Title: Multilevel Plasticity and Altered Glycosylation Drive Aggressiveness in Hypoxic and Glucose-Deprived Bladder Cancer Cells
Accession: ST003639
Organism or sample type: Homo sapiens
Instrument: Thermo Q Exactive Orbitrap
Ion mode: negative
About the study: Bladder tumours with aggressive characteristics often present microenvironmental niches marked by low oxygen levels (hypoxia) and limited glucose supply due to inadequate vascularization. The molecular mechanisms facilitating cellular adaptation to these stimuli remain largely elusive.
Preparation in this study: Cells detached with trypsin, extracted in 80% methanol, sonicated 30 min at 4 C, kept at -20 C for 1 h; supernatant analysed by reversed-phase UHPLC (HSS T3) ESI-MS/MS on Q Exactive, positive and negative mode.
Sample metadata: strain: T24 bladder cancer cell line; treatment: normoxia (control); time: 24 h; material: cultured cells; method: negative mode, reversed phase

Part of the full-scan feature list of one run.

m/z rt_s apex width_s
245.951 335 6.9e4 26
144.923 335 6.6e4 99
172.958 336 5.6e5 437
253.145 336 3.3e5 8
220.896 336 2.8e5 197
267.899 336 8.0e4 29
322.892 336 7.9e4 62
362.875 336 6.6e4 37
226.928 336 5.9e4 12
385.846 337 2.3e5 262
197.020 337 1.8e5 8
308.899 337 1.5e5 90
255.161 337 1.3e5 13
483.808 337 1.0e5 59
209.155 337 9.5e4 5
438.823 337 8.9e4 36
185.082 337 7.8e4 11
242.916 337 7.5e4 14
353.850 337 7.1e4 14
278.902 337 7.0e4 13
146.024 337 6.7e4 59
186.856 337 6.6e4 12
275.918 337 5.7e4 13
336.881 339 2.2e5 334
380.867 339 9.9e4 36
370.840 339 7.4e4 18
176.961 340 1.7e5 13
314.819 340 1.2e5 63
295.156 340 1.1e5 5
186.873 340 7.1e4 63
534.806 340 6.9e4 59
310.903 340 5.9e4 30
184.876 341 1.8e5 332
94.994 341 1.7e5 5
396.790 341 9.3e4 41
369.843 341 8.2e4 16
252.904 341 8.0e4 41
408.790 341 6.2e4 32
454.822 343 9.2e4 92
324.880 343 7.2e4 21
263.877 343 6.3e4 12
211.908 343 5.7e4 8
187.134 344 5.9e5 8
214.891 344 1.0e5 18
310.895 344 8.3e4 58
285.993 344 7.0e4 8
173.957 345 7.8e4 20
174.967 347 2.3e5 24
215.165 347 2.0e5 8
180.913 347 9.5e4 63
182.905 347 6.6e4 13
75.008 348 7.8e4 118
235.973 348 5.8e4 9
166.924 349 5.8e5 403
273.067 349 3.6e5 8
289.039 349 2.8e5 8
251.166 349 2.4e5 8
162.931 349 2.1e5 352
418.997 349 1.7e5 5
187.874 349 1.6e5 16
225.150 349 7.5e4 7
161.884 351 1.5e5 121
375.817 352 6.9e4 62
214.896 353 1.2e5 13
189.870 353 9.3e4 25
279.161 353 9.2e4 8
187.868 353 8.1e4 95
372.989 353 6.2e4 11
214.872 353 6.2e4 11
171.888 353 5.1e4 8
403.832 355 7.2e4 61
316.870 355 6.2e4 55
235.927 355 5.4e4 13
144.959 355 5.1e4 12
241.145 356 2.9e5 13
440.817 356 1.1e5 65
169.907 356 6.6e4 46
241.878 356 5.6e4 8
387.860 357 1.1e5 111
378.846 357 7.9e4 61
321.874 357 6.2e4 32
469.366 359 3.2e5 7
309.172 359 1.4e5 5
159.982 359 7.2e4 176
281.856 359 6.8e4 62
311.859 359 6.7e4 32
177.092 359 6.7e4 7
257.902 360 5.5e5 124
313.214 360 3.0e5 7
174.970 360 2.5e5 25
214.899 360 1.8e5 32
199.134 360 1.5e5 11
201.150 360 1.1e5 11
146.948 360 1.0e5 30
190.943 360 9.3e4 32
296.884 360 8.5e4 58
127.881 360 6.5e4 22
328.837 360 6.3e4 15
157.863 360 5.6e4 8
169.887 360 5.4e4 29
